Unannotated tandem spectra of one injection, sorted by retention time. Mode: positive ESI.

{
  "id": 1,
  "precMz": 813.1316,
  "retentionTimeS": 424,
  "mz_values": [86.0992,125.0010,184.0737,810.0328],
  "intensity_values": [2,4,100,1]
}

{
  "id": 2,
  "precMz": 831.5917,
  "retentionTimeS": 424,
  "mz_values": [86.0967,184.0733,185.0760,198.0891,506.3644,528.3574,648.5079,678.4595,760.6128,772.5599,773.6099,773.6404,786.6185],
  "intensity_values": [2,100,7,2,15,12,10,14,11,4,15,15,15]
}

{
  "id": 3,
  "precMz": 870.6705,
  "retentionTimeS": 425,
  "mz_values": [184.0736,811.5919,812.6185,870.6588],
  "intensity_values": [13,1,100,21]
}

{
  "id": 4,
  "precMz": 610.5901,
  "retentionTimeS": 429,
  "mz_values": [59.0648,264.2795,311.2614,312.2607,312.2937,313.2667,337.2769,338.2811,338.3066,339.2787,340.2982,534.5410,575.4940,575.5361,610.5884],
  "intensity_values": [30,7,4,20,1,5,11,12,1,13,12,7,37,2,100]
}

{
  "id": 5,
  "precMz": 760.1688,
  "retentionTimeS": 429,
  "mz_values": [86.0978,125.0006,184.0737,185.0761,741.6213,757.2263],
  "intensity_values": [2,4,100,1,3,2]
}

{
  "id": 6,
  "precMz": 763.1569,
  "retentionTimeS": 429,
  "mz_values": [86.0979,125.0009,184.0739,185.0762,510.3607,579.5249,760.1873],
  "intensity_values": [2,4,100,3,3,1,3]
}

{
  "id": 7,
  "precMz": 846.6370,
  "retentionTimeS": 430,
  "mz_values": [125.0015,183.9532,184.0737,663.5494,785.6722,787.5006,787.5620,788.6163,846.6357],
  "intensity_values": [1,1,32,3,1,2,1,30,100]
}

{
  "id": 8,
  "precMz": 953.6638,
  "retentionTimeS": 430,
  "mz_values": [184.0736,759.5765,759.6406,759.6839,953.6641],
  "intensity_values": [22,9,100,2,5]
}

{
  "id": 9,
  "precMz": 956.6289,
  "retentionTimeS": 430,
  "mz_values": [184.0740,761.5872,762.5985,956.6268],
  "intensity_values": [11,2,100,24]
}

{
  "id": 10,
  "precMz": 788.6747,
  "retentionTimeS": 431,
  "mz_values": [86.0992,125.0009,166.0631,184.0745,184.8561,184.9705,185.0758,504.3444,524.3704,605.5513,786.1170],
  "intensity_values": [3,8,1,100,4,2,3,2,5,2,18]
}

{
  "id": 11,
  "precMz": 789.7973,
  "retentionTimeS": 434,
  "mz_values": [86.0986,125.0003,184.0738,184.8546,185.0759,524.3714,525.3730,606.5538,787.1164],
  "intensity_values": [3,7,100,2,38,2,2,1,16]
}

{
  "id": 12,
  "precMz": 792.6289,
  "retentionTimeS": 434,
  "mz_values": [124.9998,184.0734,185.0757,186.0784,187.0790,525.3743,606.5430,651.5269,651.5467,789.6213,792.6275],
  "intensity_values": [2,23,9,5,1,1,1,1,1,12,100]
}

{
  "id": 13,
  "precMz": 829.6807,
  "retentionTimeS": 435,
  "mz_values": [86.0981,125.0010,166.0632,184.0735,185.0784,262.2500,385.2762,386.2824,444.3261,610.6021,646.5317,726.5279,734.5879,770.4937,771.6064,793.6525,793.6938,811.6531,811.6818,826.9573,827.0527,829.6756],
  "intensity_values": [1,5,2,53,2,2,2,1,1,1,1,1,1,2,1,4,2,4,4,1,1,100]
}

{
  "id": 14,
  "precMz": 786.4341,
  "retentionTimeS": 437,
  "mz_values": [86.0987,125.0010,184.0746,185.0773,768.6476,784.1532],
  "intensity_values": [1,3,100,12,4,3]
}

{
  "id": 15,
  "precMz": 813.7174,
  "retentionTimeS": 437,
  "mz_values": [86.0990,125.0010,184.0746,185.0774,186.0786,795.6655,811.0974],
  "intensity_values": [1,3,100,32,11,6,5]
}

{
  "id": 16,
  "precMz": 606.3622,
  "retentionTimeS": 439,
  "mz_values": [159.0807,215.1434,216.1466,223.0526,224.0559,241.0625,243.1749,244.1779,271.2062,272.2096,279.1156,280.1190,297.1255,298.1286,335.1781,336.1812,343.0866,344.0891,361.0976,494.1927,550.2560,604.4011],
  "intensity_values": [7,15,11,37,19,10,7,6,28,37,100,83,16,14,58,76,11,10,7,16,27,11]
}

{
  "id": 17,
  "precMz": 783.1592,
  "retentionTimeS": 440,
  "mz_values": [86.0953,124.9989,184.0721,184.9046,641.5756,773.6219],
  "intensity_values": [3,2,100,4,8,8]
}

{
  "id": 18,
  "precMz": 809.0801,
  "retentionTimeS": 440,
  "mz_values": [125.0017,184.0742,584.5641,624.5771,625.5752,708.5577,749.5089,749.5605,749.5906,785.6011,785.6486],
  "intensity_values": [10,100,2,2,15,5,2,13,4,5,6]
}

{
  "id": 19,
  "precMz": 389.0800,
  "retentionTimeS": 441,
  "mz_values": [116.9686,134.9795,152.9889,159.0127,195.0354,310.9985,329.0078,371.0551],
  "intensity_values": [33,4,2,1,100,1,1,18]
}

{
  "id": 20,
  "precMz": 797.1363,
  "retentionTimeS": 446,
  "mz_values": [125.0017,184.0740,411.0449,573.5910,603.0356,612.5668,613.5718,736.5673,737.5436,737.5790,737.5955],
  "intensity_values": [2,32,6,9,30,100,38,58,12,33,5]
}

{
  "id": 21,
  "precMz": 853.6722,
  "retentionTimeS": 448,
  "mz_values": [184.0730,185.0756,670.6100,793.5079,794.5172,794.6062,795.6393,853.6722],
  "intensity_values": [4,1,11,1,2,13,2,100]
}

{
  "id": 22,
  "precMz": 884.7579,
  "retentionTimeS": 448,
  "mz_values": [86.0990,184.0733,198.0883,690.4965,787.6046,813.6655,813.6899,822.6631,824.5475,824.6068,825.5585,826.6510,826.6824,854.6332,884.7523],
  "intensity_values": [5,4,2,2,1,2,6,2,5,4,2,14,5,6,100]
}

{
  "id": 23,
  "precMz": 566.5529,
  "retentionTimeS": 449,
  "mz_values": [224.2425,236.2379,252.2837,254.2487,264.2738,312.3203,518.5386,530.5353,530.5615,548.5460,566.5545],
  "intensity_values": [7,37,2,9,24,3,1,11,1,100,17]
}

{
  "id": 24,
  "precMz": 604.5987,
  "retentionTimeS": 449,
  "mz_values": [250.2501,250.2612,263.2582,264.2736,442.8326,586.5928,604.5988],
  "intensity_values": [2,1,3,23,5,8,100]
}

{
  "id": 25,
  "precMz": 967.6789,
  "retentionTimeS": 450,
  "mz_values": [184.0742,755.6360,772.6272,773.5661,773.6470,774.2375,821.6531,907.6031],
  "intensity_values": [25,1,6,2,100,1,2,2]
}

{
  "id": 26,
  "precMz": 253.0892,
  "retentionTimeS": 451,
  "mz_values": [59.0644,88.9405,114.9523,116.9688,116.9907,134.9788,134.9945,152.9940,195.0361,195.1210,253.0879],
  "intensity_values": [42,1,3,72,2,11,3,2,100,2,13]
}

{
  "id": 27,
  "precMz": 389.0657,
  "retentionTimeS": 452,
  "mz_values": [116.9686,134.9788,152.9890,195.0359,195.9573,329.0094,371.0554,389.0662],
  "intensity_values": [35,5,2,100,1,2,17,6]
}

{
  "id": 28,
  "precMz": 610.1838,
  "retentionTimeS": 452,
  "mz_values": [73.0487,147.0657,221.0842,266.9999,281.0527,285.0222,295.1057,326.9679,337.2776,339.2900,341.0247,355.0708,371.0838,371.1012,400.9845,415.0344,489.0528,575.5003,577.1276,593.1649,608.2565,610.1834],
  "intensity_values": [1,2,11,10,9,1,1,3,1,1,1,48,1,1,7,5,3,2,3,2,1,100]
}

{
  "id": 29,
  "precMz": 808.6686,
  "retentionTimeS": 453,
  "mz_values": [184.0738,262.2546,264.2688,598.5882,603.5359,610.5883,610.5983,625.5161,625.5685,628.6057,639.5610,646.6120,667.5605,749.5077,749.5529,749.5853,749.6316,750.6299,790.6557,795.6340,799.6619,806.0684],
  "intensity_values": [100,14,7,6,7,7,7,24,8,41,4,8,4,29,10,6,8,8,89,4,9,5]
}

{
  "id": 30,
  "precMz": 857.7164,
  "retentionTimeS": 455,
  "mz_values": [116.9689,134.9791,184.0737,195.0365,799.6698,857.7123],
  "intensity_values": [9,1,5,100,16,8]
}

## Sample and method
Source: Homo sapiens
Run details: material: plasma; method: QTOF positive mode
Study: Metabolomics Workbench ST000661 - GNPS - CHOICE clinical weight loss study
